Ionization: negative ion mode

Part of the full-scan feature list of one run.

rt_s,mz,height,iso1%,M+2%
1064,1107.805,3.9e1,-,-
1064,695.546,3.3e1,-,-
1064,714.499,3.0e1,-,-
1064,1108.852,2.5e1,-,-
1064,1149.839,2.3e1,-,-
1064,178.845,1.2e1,-,-
1065,199.852,5.3e1,-,-
1065,1137.831,2.7e1,-,-
1065,1077.779,8.4e1,-,-
1065,1005.764,6.0e1,-,-
1065,438.339,2.1e1,-,-
1065,862.633,1.4e1,-,-
1066,929.684,7.0e1,-,-
1066,992.714,5.2e1,-,-
1066,919.675,3.8e1,-,-
1066,1035.777,3.3e1,78,-
1066,1065.766,3.0e1,-,-
1066,120.896,2.1e1,-,-
1066,1122.848,1.9e1,-,-
1066,832.546,1.7e1,-,-
1066,1109.805,1.7e1,-,-
1066,265.146,1.5e1,-,-
1067,991.726,7.7e1,-,-
1067,495.327,6.0e1,-,-
1067,904.685,5.6e1,-,-
1067,874.686,3.0e1,-,-
1067,781.616,2.6e1,-,-
1067,225.793,2.1e1,-,-
1067,1099.762,1.8e1,-,-
1067,618.969,1.7e1,-,-
1067,249.150,1.6e1,-,-
1067,144.926,2.9e1,-,-
1067,713.187,2.0e1,-,-
1068,199.802,4.3e1,-,-
1068,1147.832,2.4e1,-,-
1069,147.904,7.5e1,-,-
1069,157.932,6.3e1,-,-
1070,171.836,8.7e1,-,-
1070,173.835,8.1e1,-,-
1070,139.872,7.4e1,-,-
